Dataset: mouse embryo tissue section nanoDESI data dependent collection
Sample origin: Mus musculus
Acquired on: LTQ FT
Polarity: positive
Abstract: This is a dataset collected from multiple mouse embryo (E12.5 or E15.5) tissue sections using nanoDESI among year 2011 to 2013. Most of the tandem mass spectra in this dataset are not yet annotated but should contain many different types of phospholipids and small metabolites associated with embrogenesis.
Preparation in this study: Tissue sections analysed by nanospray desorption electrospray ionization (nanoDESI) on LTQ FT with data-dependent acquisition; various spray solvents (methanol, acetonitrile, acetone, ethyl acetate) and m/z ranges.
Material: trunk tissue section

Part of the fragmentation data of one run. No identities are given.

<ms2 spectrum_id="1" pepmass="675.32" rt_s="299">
<mz>305.2578 392.2720 393.2951 491.3159 493.5103 525.4109 526.9512 539.8915 541.1338 542.8772 543.6796 545.8275 546.7438 549.0469 559.7018 599.0148 599.9592 600.9078 601.5378 614.5748 615.3793 616.3408 617.3436 642.3877 655.7083 656.6592 657.7009 673.7155</mz>
<intensity>0.14 0.08 0.11 0.09 0.07 0.08 0.07 0.11 0.09 0.12 0.11 0.09 0.11 0.10 0.07 0.08 0.18 0.19 0.13 0.08 1.00 0.34 0.52 0.10 0.10 0.09 0.14 0.09</intensity>
</ms2>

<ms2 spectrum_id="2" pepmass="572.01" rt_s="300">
<mz>273.1150 305.1893 311.3148 331.0737 389.2188 408.7885 423.1268 424.9382 438.9014 440.0272 483.0274 496.9287 497.9314 503.1855 511.3935 512.6960 513.3632 514.9462 528.2926 529.4936 536.6401 539.2688 540.4060 543.0906 552.5815 553.4689 554.4377 555.3673</mz>
<intensity>0.14 0.16 0.29 0.14 1.00 0.61 0.19 0.26 0.16 0.15 0.25 0.21 0.78 0.17 0.19 0.59 0.71 0.18 0.27 0.27 0.28 0.71 0.22 0.44 0.21 0.23 0.50 0.47</intensity>
</ms2>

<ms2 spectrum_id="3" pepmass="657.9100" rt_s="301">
<mz>375.2314 389.4065 405.9988 407.1555 408.0614 475.3841 525.8284 526.8544 528.9958 529.8138 530.9587 532.0464 533.1219 567.6974 581.9277 582.9106 583.9906 585.1458 597.3817 598.7223 599.3667 620.0471 621.4910 625.4738 627.3691 638.2978 639.4720 640.5739</mz>
<intensity>0.39 0.22 0.30 0.17 0.20 0.25 0.21 0.21 0.21 0.17 0.30 0.58 0.47 0.15 0.17 0.37 0.22 0.24 0.80 0.58 1.00 0.16 0.21 0.24 0.15 0.34 0.33 0.21</intensity>
</ms2>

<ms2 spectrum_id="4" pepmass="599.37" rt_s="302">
<mz>316.2492 348.1248 436.2828 464.7630 465.8547 466.9584 469.1587 470.8185 472.5636 474.3656 475.3878 487.1600 524.6084 525.6573 526.2911 528.2513 538.6200 539.3832 540.4566 541.3837 555.2305 556.5405 562.5738 563.3039 566.6715 567.4379 580.2559 582.4254</mz>
<intensity>0.28 0.34 0.38 0.32 0.41 1.00 0.47 0.46 0.37 0.29 0.26 0.31 0.50 0.59 0.26 0.26 0.53 0.95 0.40 0.50 0.65 0.37 0.39 0.33 0.49 0.51 0.41 0.30</intensity>
</ms2>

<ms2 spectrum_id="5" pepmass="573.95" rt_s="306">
<mz>291.1626 305.2073 389.3308 390.3353 391.2919 409.0398 424.9755 426.9819 438.9660 440.9482 441.9247 444.8747 445.7425 447.0433 448.1034 449.1716 497.1317 498.2262 499.2145 499.9456 512.8650 514.1107 515.2753 516.1742 528.5392 538.0302 541.0702 556.4870</mz>
<intensity>0.92 0.25 0.25 0.24 0.54 0.32 0.23 0.33 0.28 0.25 0.24 0.26 0.23 0.21 1.00 0.26 0.33 0.36 0.45 0.56 0.32 0.34 0.87 0.36 0.24 0.21 0.61 0.33</intensity>
</ms2>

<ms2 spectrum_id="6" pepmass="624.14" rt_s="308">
<mz>374.0381 441.4007 453.1118 460.1967 481.2125 490.9550 492.1549 493.2133 495.1076 498.0913 499.1108 526.4182 527.5487 549.0367 549.8303 550.7256 562.8147 563.5864 564.4431 565.4010 566.2736 579.3998 581.4893 587.6409 591.4510 592.4000 605.2201 606.2859</mz>
<intensity>1.00 0.26 0.16 0.16 0.15 0.24 0.23 0.35 0.15 0.56 0.77 0.24 0.21 0.52 0.18 0.20 0.22 0.20 0.14 0.20 0.21 0.18 0.14 0.21 0.24 0.15 0.29 0.16</intensity>
</ms2>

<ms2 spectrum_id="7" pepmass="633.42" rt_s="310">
<mz>226.1343 384.2161 403.9807 469.0287 471.0596 476.9589 482.8263 485.1652 498.9747 500.8517 501.8640 503.7722 506.0800 508.0826 509.1711 520.1042 557.9698 559.0818 560.0546 572.3658 573.2930 574.2779 575.3436 596.8505 600.3868 601.3704 614.3606 615.3596</mz>
<intensity>0.17 0.20 0.19 0.18 0.25 0.17 0.20 0.24 0.29 0.17 0.32 0.29 0.17 0.19 0.44 0.19 0.27 0.41 0.19 0.17 1.00 0.44 0.32 0.22 0.20 0.31 0.30 0.33</intensity>
</ms2>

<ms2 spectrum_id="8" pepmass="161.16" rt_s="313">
<mz>59.9270 82.9551 100.9365 101.9976 102.8843</mz>
<intensity>1.00 0.08 0.99 0.14 0.29</intensity>
</ms2>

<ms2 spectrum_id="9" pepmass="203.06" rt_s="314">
<mz>59.9504 84.9151 88.0897 116.0909 129.0810 140.9265 142.9488 145.0938 158.1442 159.1470 171.1597 171.9892 185.2164</mz>
<intensity>0.18 0.82 0.05 0.07 0.06 0.19 1.00 0.78 0.23 0.06 0.06 0.05 0.11</intensity>
</ms2>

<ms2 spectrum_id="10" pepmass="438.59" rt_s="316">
<mz>292.1608 296.2967 305.1477 306.0001 307.1179 309.3158 312.2070 324.7316 347.1883 349.2122 351.2888 363.3091 364.1359 365.0083 377.2968 378.1834 379.2984 380.2393 381.3248 391.2818 394.9410 401.8730 405.2808 406.1539 407.3275 419.2032 420.2274 421.1767</mz>
<intensity>0.15 0.14 0.12 0.19 0.16 0.13 0.16 0.13 0.12 0.19 0.13 0.18 0.17 0.45 0.20 0.13 0.74 0.22 0.14 0.22 0.15 0.13 0.56 0.23 0.41 1.00 0.27 0.60</intensity>
</ms2>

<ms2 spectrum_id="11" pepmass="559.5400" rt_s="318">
<mz>395.0647 406.0769 411.1417 413.1527 426.8088 427.9235 430.1050 445.8746 471.3527 474.1906 484.2142 485.2144 486.2048 496.9812 498.6964 499.3675 500.3726 501.2278 502.1364 514.1564 516.1014 522.0837 522.9907 527.3787 530.3423 540.3029 541.1688 542.3063</mz>
<intensity>0.39 0.15 0.17 0.22 0.16 0.38 0.19 0.18 0.16 0.21 0.25 0.31 0.18 0.17 0.26 1.00 0.67 0.92 0.16 0.18 0.25 0.21 0.22 0.22 0.18 0.33 0.42 0.16</intensity>
</ms2>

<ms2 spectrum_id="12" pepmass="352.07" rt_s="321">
<mz>178.9639 185.8719 195.9429 201.9889 203.1962 203.9260 206.0996 221.2201 223.1858 230.1367 232.0148 237.1644 241.0580 263.2931 264.2651 274.2602 278.0609 279.2119 283.2533 290.2498 291.2021 293.2595 306.9781 319.1830 320.1093 321.2308 333.3063 334.1538</mz>
<intensity>0.10 0.19 0.10 0.52 0.11 0.79 0.12 0.17 0.41 0.12 0.13 0.18 0.21 0.12 0.11 0.11 0.13 0.14 0.10 0.13 0.42 0.82 0.21 1.00 0.17 0.42 0.64 0.33</intensity>
</ms2>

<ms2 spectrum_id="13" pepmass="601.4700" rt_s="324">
<mz>305.1285 352.1676 430.3159 438.0796 439.1696 466.9388 468.9825 470.1286 471.2750 473.0299 475.7687 476.4904 477.1411 498.3460 512.3835 526.8459 528.3341 530.2999 541.2622 542.1436 543.5173 555.6913 557.3124 564.7941 569.3325 574.3197 583.0072 584.5055</mz>
<intensity>0.22 0.32 0.30 0.33 0.22 0.34 0.48 0.22 0.23 0.21 0.29 0.41 0.70 0.40 0.26 0.25 0.97 0.32 0.24 0.29 0.68 0.19 0.39 0.21 0.35 1.00 0.60 0.28</intensity>
</ms2>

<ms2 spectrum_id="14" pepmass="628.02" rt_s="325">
<mz>345.0677 464.0695 480.0940 495.1631 496.1554 498.8570 499.7151 501.4232 502.2128 515.7861 542.7662 543.7392 551.0582 551.8942 552.9091 553.9376 554.8871 567.2433 568.2545 569.3185 584.2216 585.4857 590.6777 591.9138 595.3239 609.3492 610.2624 616.2989</mz>
<intensity>0.32 0.50 0.43 0.31 0.68 0.52 0.58 0.31 0.58 0.39 0.49 0.29 0.68 0.39 0.44 0.38 0.38 0.38 0.29 1.00 0.28 0.54 0.61 0.33 0.46 0.50 0.59 0.31</intensity>
</ms2>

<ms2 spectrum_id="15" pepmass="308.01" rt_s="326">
<mz>137.0698 162.0056 164.1236 167.1367 175.0241 178.9987 194.9186 210.1727 219.0108 231.8125 233.1627 237.2947 244.2630 245.1554 246.9802 249.3046 251.0964 262.2209 264.0353 275.1964 279.0076 280.1687 289.2442</mz>
<intensity>0.21 0.05 0.08 0.12 1.00 0.06 0.05 0.09 0.08 0.05 0.18 0.10 0.04 0.04 0.06 0.19 0.12 0.07 0.06 0.31 0.05 0.28 0.05</intensity>
</ms2>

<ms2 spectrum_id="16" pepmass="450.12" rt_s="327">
<mz>166.9321 223.0397 230.0480 242.1269 246.0792 280.0569 281.0668 296.0607 317.8209 320.1219 321.0653 321.9808 332.7579 337.2986 338.1741 358.6944 373.0659 375.0439 377.1470 389.2433 391.1972 393.0409 405.2676 417.1167 419.0751 431.4750 432.2782 433.2840</mz>
<intensity>0.11 0.07 0.07 0.08 0.16 0.09 0.09 0.11 0.11 0.07 0.08 0.09 0.07 0.13 0.07 0.11 0.07 0.12 0.40 0.12 0.30 0.07 0.26 0.09 1.00 0.12 0.07 0.07</intensity>
</ms2>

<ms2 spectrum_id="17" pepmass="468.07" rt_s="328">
<mz>186.0027 392.2519 393.0984 394.1511 395.0403 407.3024 409.1559 435.1074 436.0789</mz>
<intensity>0.11 0.05 0.64 0.13 0.06 0.07 0.10 1.00 0.28</intensity>
</ms2>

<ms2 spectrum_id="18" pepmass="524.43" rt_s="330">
<mz>242.1321 281.1473 296.2755 368.2068 377.0769 378.0916 391.0927 392.1780 393.1148 395.1812 396.0898 397.0569 407.1950 409.1186 448.9479 450.0512 451.2159 464.0930 465.2512 481.2766 487.1935 487.9997 491.2215 492.2962 493.3547 505.3246 506.1696 507.2774</mz>
<intensity>0.90 0.29 0.24 0.42 0.51 0.29 0.42 0.46 0.61 0.43 0.24 0.27 0.27 0.31 1.00 0.35 0.58 0.34 0.75 0.73 0.29 0.33 0.30 0.35 0.43 0.35 0.83 0.25</intensity>
</ms2>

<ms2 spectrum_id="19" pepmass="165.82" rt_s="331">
<mz>86.0959 92.9329 100.0151 120.0573 121.9477 123.1258 135.9632 148.1486 149.1754</mz>
<intensity>0.05 0.38 0.15 0.74 1.00 0.12 0.18 0.12 0.12</intensity>
</ms2>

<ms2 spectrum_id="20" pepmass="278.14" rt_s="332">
<mz>106.9843 112.8709 114.8676 120.0329 121.0231 123.0518 145.9895 152.0894 153.0576 158.1435 163.0203 166.9862 172.1449 200.1993 201.0779 202.1009 202.8846 203.9813 206.8753 216.1894 219.1115 221.2462 234.2289 245.3113 246.9034 249.1037 250.0484 258.9398</mz>
<intensity>0.06 0.08 0.27 0.13 0.08 0.07 0.04 0.04 0.05 0.08 0.26 0.25 0.05 0.19 0.21 1.00 0.19 0.61 0.12 0.15 0.15 0.05 0.58 0.08 0.27 0.09 0.11 0.32</intensity>
</ms2>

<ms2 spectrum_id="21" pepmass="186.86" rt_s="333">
<mz>84.0587 84.9855 112.8907 114.0734 124.8491 127.9995 129.1481 140.0567 141.1218 168.0404 169.0718 170.0350</mz>
<intensity>0.21 0.19 0.83 0.38 0.06 0.21 0.05 0.08 0.07 1.00 0.15 0.31</intensity>
</ms2>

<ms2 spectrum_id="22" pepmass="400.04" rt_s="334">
<mz>195.9577 202.0504 207.2165 208.1324 216.0657 230.1283 232.0652 244.0728 246.0361 267.0154 268.1984 286.9942 288.0107 289.1146 311.2454 325.2173 332.1114 339.1063 340.0323 341.2252 342.1709 355.1171 367.3318 372.2452 381.3024 382.0823 383.0574 384.0531</mz>
<intensity>0.33 0.70 0.47 0.33 0.35 0.36 0.32 0.35 0.83 0.37 0.47 0.33 0.53 0.32 0.47 0.54 0.34 0.43 0.57 0.80 0.37 0.39 0.55 0.47 0.52 1.00 0.42 0.62</intensity>
</ms2>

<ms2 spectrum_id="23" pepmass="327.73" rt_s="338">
<mz>137.0337 179.9267 180.8422 186.1530 187.2195 192.8859 193.9774 195.0648 196.0733 196.9203 200.0335 202.0059 206.9282 209.0973 212.9637 239.1466 253.1433 268.3347 269.1961 281.1244 283.1250 295.1564 296.1346 310.3154</mz>
<intensity>0.04 0.12 0.05 0.67 0.08 0.04 0.07 0.08 0.13 0.19 0.04 0.23 0.07 0.05 0.07 0.09 0.14 0.12 0.14 0.07 0.26 1.00 0.28 0.17</intensity>
</ms2>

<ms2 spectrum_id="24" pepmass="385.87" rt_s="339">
<mz>171.0481 180.9304 194.0389 202.0277 207.0588 217.1986 222.1562 223.1269 243.7746 254.9717 257.0161 258.0143 271.0784 272.9546 287.1089 293.1678 309.0204 311.0905 325.2878 326.1796 327.1635 340.2485 349.1220 353.2232 358.2473 366.9038 368.0955 368.9328</mz>
<intensity>0.10 0.11 0.12 0.30 0.13 0.14 1.00 0.42 0.10 0.18 0.31 0.13 0.15 0.45 0.32 0.14 0.15 0.15 0.37 0.14 0.28 0.14 0.12 0.33 0.33 0.33 0.94 0.25</intensity>
</ms2>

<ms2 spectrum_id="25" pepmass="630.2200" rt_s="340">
<mz>347.2630 465.9312 467.1497 480.2347 483.0934 496.9759 498.0501 498.9562 500.5916 501.9875 504.0685 531.0286 532.1693 554.9170 555.9882 556.9572 569.5655 570.1681 571.3281 572.4047 585.2278 587.4081 592.8532 594.0524 598.0310 601.9385 611.3438 612.5771</mz>
<intensity>0.11 0.09 0.09 0.08 0.13 0.14 0.22 0.18 0.07 0.11 0.10 0.10 0.08 0.25 0.20 0.09 0.09 0.15 1.00 0.09 0.08 0.13 0.20 0.23 0.11 0.07 0.13 0.20</intensity>
</ms2>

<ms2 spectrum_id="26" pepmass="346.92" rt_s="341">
<mz>163.8199 164.9951 221.0630 222.0190 277.0494 278.0873</mz>
<intensity>1.00 0.05 0.17 0.10 0.38 0.08</intensity>
</ms2>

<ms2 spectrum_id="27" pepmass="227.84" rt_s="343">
<mz>167.0206 168.8693 170.8089 182.0539 183.0103 195.0398 209.1187 210.1222 211.2051</mz>
<intensity>0.23 1.00 0.04 0.05 0.31 0.14 0.23 0.91 0.28</intensity>
</ms2>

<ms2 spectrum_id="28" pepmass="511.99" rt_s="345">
<mz>330.3507 349.0182 364.9716 377.9870 378.9643 380.0737 384.0282 385.0769 386.1075 387.1844 436.9639 437.9447 438.9771 451.1465 453.0732 479.2890 483.1554 494.3019</mz>
<intensity>0.16 0.08 0.09 0.05 0.07 0.06 0.05 0.06 1.00 0.06 0.16 0.06 0.07 0.06 0.06 0.07 0.04 0.04</intensity>
</ms2>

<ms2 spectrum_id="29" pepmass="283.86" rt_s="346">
<mz>112.9073 142.9844 150.9001 152.0602 158.9745 165.0177 165.8816 166.7997 169.0268 173.0676 186.0993 202.0131 206.8598 209.1130 210.0346 212.8112 223.0553 225.1246 226.1649 236.9041 240.0286 240.8339 246.1406 249.2178 251.3086 254.7601 256.1623 266.1829</mz>
<intensity>0.17 0.25 0.12 0.10 0.21 0.35 0.60 0.56 0.05 0.31 0.44 0.10 1.00 0.05 0.20 0.06 0.32 0.36 0.70 0.28 0.12 0.28 0.06 0.12 0.08 0.14 0.37 0.31</intensity>
</ms2>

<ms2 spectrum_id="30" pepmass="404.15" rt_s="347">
<mz>164.0883 182.0923 202.0707 220.9633 222.2466 242.1684 252.1042 258.1466 268.1383 272.2910 273.2821 275.9962 277.3283 279.0865 280.0414 292.0005 293.2542 301.0906 319.9643 329.0414 330.2046 343.1602 345.2864 346.1232 347.3530 361.1152 372.0022 387.0536</mz>
<intensity>0.31 0.32 0.62 0.29 0.36 0.71 0.32 0.29 0.44 0.53 0.46 0.68 0.26 0.31 1.00 0.45 0.27 0.39 0.32 0.28 0.93 0.54 0.78 0.46 0.39 0.52 0.29 0.30</intensity>
</ms2>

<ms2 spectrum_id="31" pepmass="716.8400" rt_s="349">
<mz>305.1581 433.2764 467.1944 533.3248 553.1632 554.3304 569.6910 584.1993 585.0841 588.1571 588.7971 590.2225 591.0792 641.1659 642.0777 643.0469 655.3994 656.3506 657.3601 658.3633 679.3833 680.4640 683.7446 684.5255 685.3677 692.5709 697.4967 702.9338</mz>
<intensity>0.07 0.19 0.10 0.08 0.09 0.07 0.14 0.11 0.13 0.07 0.09 0.15 0.22 0.15 0.17 0.19 0.15 0.34 1.00 0.36 0.13 0.12 0.13 0.13 0.14 0.08 0.18 0.10</intensity>
</ms2>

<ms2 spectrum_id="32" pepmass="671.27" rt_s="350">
<mz>305.2503 389.1735 611.3176 613.4448</mz>
<intensity>0.10 1.00 0.05 0.06</intensity>
</ms2>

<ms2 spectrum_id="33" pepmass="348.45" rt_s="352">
<mz>163.9284 165.2132 165.9943 185.9811 202.0563 204.1960 207.0692 213.9615 216.0671 217.0726 222.1587 223.0610 229.1174 232.1742 235.9606 237.1072 259.2796 272.8625 275.0449 279.0434 280.1786 287.7939 289.3317 302.0977 305.0145 329.1981 330.0399 331.3638</mz>
<intensity>0.12 0.13 0.73 0.29 1.00 0.06 0.13 0.14 0.06 0.07 0.28 0.17 0.11 0.06 0.04 0.04 0.06 0.06 0.05 0.22 0.19 0.13 0.07 0.06 0.05 0.09 0.12 0.09</intensity>
</ms2>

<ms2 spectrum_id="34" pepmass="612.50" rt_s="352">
<mz>203.8388 305.1455 330.1622 407.9777 430.1286 447.1254 464.0712 464.8918 470.1049 478.2311 480.0540 481.0058 483.0976 484.1877 536.1901 537.3438 538.2592 539.0659 551.4088 552.1337 553.3027 554.1271 569.3865 576.1680 579.3795 593.1158 594.1899 595.4406</mz>
<intensity>0.12 0.19 1.00 0.09 0.31 0.10 0.10 0.10 0.10 0.09 0.10 0.17 0.09 0.11 0.18 0.28 0.18 0.12 0.11 0.12 0.28 0.13 0.09 0.13 0.13 0.10 0.14 0.14</intensity>
</ms2>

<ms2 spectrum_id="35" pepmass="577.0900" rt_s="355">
<mz>210.1848 305.2451 326.3817 392.9853 412.9514 414.0033 419.1864 429.2186 430.1843 442.9443 443.9421 445.0444 447.9248 448.9103 451.1292 464.1290 500.7769 502.1915 503.1815 517.1814 518.1855 529.6278 530.5913 533.1997 544.3369 545.3560 546.4397 558.3578</mz>
<intensity>0.15 0.29 0.13 0.26 0.22 0.36 0.14 0.32 0.47 0.14 0.29 0.26 0.14 0.13 0.23 0.16 0.15 0.89 0.25 0.18 0.22 0.14 0.15 0.45 1.00 0.23 0.15 0.38</intensity>
</ms2>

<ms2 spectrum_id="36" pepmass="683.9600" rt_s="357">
<mz>520.8563 525.7720 526.8991 536.0308 549.0852 552.0193 553.0587 554.9424 555.8848 558.0603 559.0790 592.9513 598.8309 606.9670 608.1167 609.0582 610.1017 611.0536 623.2023 624.2523 625.2570 639.6996 646.8500 648.0045 651.3453 664.2521 665.2960 666.2346</mz>
<intensity>0.17 0.21 0.17 0.18 0.20 0.27 0.19 0.23 0.26 1.00 0.49 0.24 0.26 0.22 0.18 0.43 0.31 0.25 0.32 0.30 0.40 0.17 0.32 0.20 0.21 0.23 0.18 0.26</intensity>
</ms2>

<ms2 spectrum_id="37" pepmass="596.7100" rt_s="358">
<mz>277.1078 345.9695 358.1008 393.0669 409.0214 414.4423 431.2505 433.0960 447.9754 449.0948 465.0128 467.1330 468.0229 469.0571 471.0721 472.2522 511.8092 521.9565 523.0016 537.1189 538.0016 550.1372 551.2062 553.0759 560.0084 563.3051 577.5869 578.3356</mz>
<intensity>1.00 0.44 0.34 0.11 0.11 0.09 0.09 0.15 0.10 0.14 0.14 0.37 0.19 0.12 0.59 0.10 0.11 0.16 0.17 0.16 0.11 0.35 0.10 0.13 0.11 0.10 0.09 0.12</intensity>
</ms2>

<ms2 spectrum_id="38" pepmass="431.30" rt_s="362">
<mz>305.0643 326.1296 358.2805 402.1605 403.2480</mz>
<intensity>0.07 0.13 0.05 1.00 0.19</intensity>
</ms2>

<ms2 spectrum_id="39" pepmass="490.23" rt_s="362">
<mz>208.0618 305.2039 306.1476 307.1130 321.0796 343.9910 349.1259 355.8874 357.0572 358.0757 359.0383 364.0377 365.0657 372.9415 377.0098 378.1831 414.0777 415.0577 416.0430 417.0806 429.3186 430.1451 431.1582 432.2508 433.1649 453.0987 471.0298 472.2219</mz>
<intensity>0.27 0.41 0.46 1.00 0.24 0.33 0.25 0.19 0.40 0.20 0.30 0.22 0.28 0.31 0.23 0.21 0.47 0.63 0.53 0.31 0.34 0.74 0.97 0.24 0.20 0.20 0.24 0.22</intensity>
</ms2>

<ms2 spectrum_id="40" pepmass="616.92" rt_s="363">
<mz>452.9887 454.0308 466.9563 468.9581 470.0750 482.9370 483.9623 484.9607 485.9247 487.1453 488.0636 488.9599 491.0726 492.1938 504.1447 531.8889 532.8583 539.9431 541.0856 541.9360 542.9180 556.0957 557.2512 558.0702 573.1462 580.0573 583.4213 598.0919</mz>
<intensity>0.45 0.35 0.27 0.53 0.28 0.25 0.36 0.46 0.25 0.21 0.31 0.32 0.33 0.44 0.22 0.25 0.23 0.38 0.35 0.64 0.84 0.23 1.00 0.60 0.30 0.21 0.25 0.48</intensity>
</ms2>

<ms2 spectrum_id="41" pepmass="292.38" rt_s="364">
<mz>112.8924 135.9938 155.0127 159.0404 160.0582 165.9388 166.9285 174.0547 175.0268 176.1163 180.7852 195.0691 199.1234 215.9880 218.8788 221.1461 230.2794 230.9505 232.2557 234.8058 248.7792 275.2299 278.1860</mz>
<intensity>0.05 0.08 0.06 1.00 0.23 0.06 0.38 0.16 0.08 0.09 0.08 0.08 0.07 0.04 0.59 0.04 0.12 0.74 0.29 0.35 0.04 0.18 0.06</intensity>
</ms2>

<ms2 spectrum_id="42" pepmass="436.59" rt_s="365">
<mz>202.0550 212.9734 222.9924 231.9248 270.9004 289.1242 302.1089 303.9919 305.1235 307.9906 311.0104 320.0646 323.0947 323.9868 347.2746 360.0287 362.0778 363.0809 376.1132 377.2295 378.2398 391.3254 393.3469 403.3108 405.4996 417.2370 418.0014 419.1873</mz>
<intensity>0.36 0.44 0.30 0.28 0.34 0.52 0.30 0.55 0.29 0.29 0.97 0.49 0.29 0.35 0.57 0.66 0.91 0.76 0.49 1.00 0.86 0.40 0.30 0.94 0.33 0.34 0.48 0.96</intensity>
</ms2>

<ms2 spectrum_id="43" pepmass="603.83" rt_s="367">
<mz>352.0811 353.2215 440.0316 452.9921 456.0157 469.0398 470.8458 471.9365 477.4634 478.1761 479.2405 498.2512 526.8855 528.1406 529.0586 530.0702 543.2589 544.2432 544.9280 545.6695 556.7257 559.1559 566.9244 568.0016 571.0776 574.2504 575.1937 585.3672</mz>
<intensity>0.27 0.25 0.21 0.19 0.43 0.39 0.23 0.39 0.73 0.83 0.21 0.39 0.32 0.83 1.00 0.88 0.44 0.45 0.27 0.34 0.23 0.21 0.29 0.25 0.26 0.60 0.35 0.24</intensity>
</ms2>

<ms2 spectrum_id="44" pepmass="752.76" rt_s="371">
<mz>531.6667 568.5906 569.6279 589.0309 591.0191 602.0812 604.0936 605.1840 615.9602 617.7563 619.8692 622.2921 623.7131 626.7649 635.8826 661.8467 667.9753 676.0725 677.1825 677.9994 678.8981 692.4081 693.4910 708.3621 709.3893 715.6824 733.3973 734.4490</mz>
<intensity>0.18 0.21 0.28 0.22 0.19 0.29 0.27 0.27 0.24 0.40 0.56 0.19 0.40 0.30 0.18 0.21 0.22 0.44 0.31 0.71 0.48 0.48 1.00 0.24 0.33 0.27 0.19 0.34</intensity>
</ms2>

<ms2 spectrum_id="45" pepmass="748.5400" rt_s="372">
<mz>526.9332 543.1056 563.0619 584.9987 585.9728 597.9200 601.0240 605.4636 613.9602 615.9189 617.0623 618.1958 619.9712 623.6104 671.9767 672.8976 673.8024 674.7628 688.2927 689.6193 703.4913 704.4270 711.7904 715.4143 716.3899 729.5204 730.4438 731.2424</mz>
<intensity>0.17 0.15 0.19 0.47 0.15 0.15 0.25 0.14 0.16 0.33 0.14 0.18 0.46 0.18 0.27 0.18 1.00 0.18 0.37 0.61 0.21 0.67 0.24 0.58 0.36 0.15 0.29 0.20</intensity>
</ms2>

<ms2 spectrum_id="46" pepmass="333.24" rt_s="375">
<mz>135.9932 148.0566 180.0032 180.9344 185.9951 192.1668 200.9862 202.0043 203.9943 206.0453 207.1059 208.0550 214.9882 240.2179 244.1428 260.1113 261.0629 262.1522 272.0040 273.1684 274.2127 275.0178 286.9968 290.1694 305.2919 314.9632 316.1814</mz>
<intensity>0.10 0.08 0.07 0.04 0.90 0.05 0.04 0.40 0.05 0.15 0.27 0.17 0.04 0.12 0.06 0.05 1.00 0.14 0.05 0.05 0.05 0.13 0.08 0.13 0.13 0.07 0.05</intensity>
</ms2>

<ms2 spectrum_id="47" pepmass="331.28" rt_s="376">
<mz>147.9485 197.0639 201.8884 204.9309 206.1003 207.1609 219.0877 261.1225 262.1334 273.1725 313.1651</mz>
<intensity>0.16 0.05 0.20 0.12 1.00 0.18 0.05 0.14 0.07 0.12 0.05</intensity>
</ms2>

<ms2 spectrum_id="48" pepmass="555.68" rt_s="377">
<mz>305.2837 430.1972 451.2346 527.1947 528.2098</mz>
<intensity>0.06 0.04 0.13 1.00 0.27</intensity>
</ms2>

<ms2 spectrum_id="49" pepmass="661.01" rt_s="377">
<mz>497.1358 498.1187 512.9089 514.1572 525.9782 527.0177 528.0610 528.9677 531.6132 533.0219 535.1163 541.7772 544.0500 545.0073 548.0532 575.8488 583.9362 584.8911 585.9843 587.0027 600.2529 601.4965 602.6588 621.9482 623.9111 627.4152 641.4795 642.4443</mz>
<intensity>0.17 0.37 0.25 0.22 0.23 0.17 0.46 0.31 0.19 0.18 0.42 0.20 0.17 0.22 0.19 0.16 0.28 0.39 1.00 0.81 0.43 0.89 0.48 0.16 0.30 0.24 0.21 0.45</intensity>
</ms2>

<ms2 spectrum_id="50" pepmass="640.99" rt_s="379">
<mz>277.0652 390.0282 391.1300 402.1033 446.2211 469.1470 482.9110 493.0686 505.9305 507.9979 508.9316 510.1168 511.9824 512.9230 515.0182 516.1411 524.9779 555.8190 563.9877 565.9123 566.9491 567.8970 581.1051 582.0914 583.2265 603.9243 607.9619 622.6397</mz>
<intensity>0.07 0.68 0.09 0.07 0.07 0.07 0.05 0.07 0.06 0.11 0.09 0.05 0.06 0.06 1.00 0.15 0.05 0.06 0.05 0.13 0.15 0.08 0.06 0.10 0.06 0.07 0.05 0.05</intensity>
</ms2>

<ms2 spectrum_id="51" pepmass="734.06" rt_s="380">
<mz>491.0681 569.9697 571.1345 582.3461 585.2479 586.0565 587.0588 587.9150 601.3187 602.8838 604.0815 607.8085 616.7986 655.4752 658.2208 658.9346 659.9647 660.7732 661.4586 670.3726 672.8264 673.7566 675.8471 696.8648 699.0868 714.7567 715.7692 722.3905</mz>
<intensity>0.21 0.29 0.67 0.26 0.30 0.27 0.25 0.33 0.53 0.52 0.35 0.22 0.25 0.28 0.22 0.95 1.00 0.62 0.21 0.30 0.24 0.49 0.27 0.36 0.32 0.26 0.46 0.29</intensity>
</ms2>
